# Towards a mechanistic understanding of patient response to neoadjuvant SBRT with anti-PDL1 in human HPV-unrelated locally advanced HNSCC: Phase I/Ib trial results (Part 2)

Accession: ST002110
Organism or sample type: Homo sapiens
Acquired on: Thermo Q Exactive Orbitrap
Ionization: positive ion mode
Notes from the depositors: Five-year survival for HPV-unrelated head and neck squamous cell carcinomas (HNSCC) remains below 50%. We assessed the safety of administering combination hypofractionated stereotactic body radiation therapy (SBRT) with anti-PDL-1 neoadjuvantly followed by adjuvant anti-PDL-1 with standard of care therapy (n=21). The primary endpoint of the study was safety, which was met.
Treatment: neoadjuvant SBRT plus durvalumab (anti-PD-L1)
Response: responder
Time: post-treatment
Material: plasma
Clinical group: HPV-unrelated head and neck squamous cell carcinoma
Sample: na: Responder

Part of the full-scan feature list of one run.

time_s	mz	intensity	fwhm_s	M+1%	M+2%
199	132.035	4.8e3	7	-	-
199	202.109	3.7e3	7	-	-
199	154.097	3.7e3	7	-	-
199	218.103	3.5e3	7	-	-
199	200.093	3.5e3	7	-	-
199	132.055	3.2e3	15	-	-
199	177.113	2.3e3	10	-	-
199	214.109	2.2e3	4	-	-
199	192.138	1.5e3	4	-	-
199	179.093	3.1e4	7	-	-
199	112.021	2.2e3	9	-	-
200	554.462	8.0e3	3	-	-
200	784.076	2.7e3	19	-	-
200	748.525	1.6e3	4	-	-
200	80.948	1.5e5	12	-	-
200	121.974	4.9e4	12	-	-
200	82.945	4.9e4	12	-	-
200	102.074	2.0e4	42	-	-
200	138.906	1.2e4	4	-	-
200	79.990	8.8e3	3	-	-
200	429.372	5.8e3	7	46	-
200	162.907	5.7e3	9	-	-
200	179.933	4.5e3	10	-	-
200	90.507	3.5e3	5	-	-
200	198.862	3.3e3	10	-	-
200	106.000	2.7e3	8	-	-
200	107.070	2.3e3	9	-	-
200	115.123	2.2e3	5	-	-
200	174.953	1.8e3	6	-	-
200	218.978	1.7e3	4	-	-
200	185.007	1.3e3	3	-	-
201	81.045	1.3e5	2	-	-
201	113.071	1.0e5	3	5	-
201	140.082	8.0e4	2	7	-
201	99.055	4.9e4	2	-	-
201	95.060	2.6e4	2	-	-
201	98.071	2.4e4	2	-	-
201	71.060	2.2e4	2	-	-
201	123.971	1.5e4	15	-	-
201	84.057	1.1e4	9	-	-
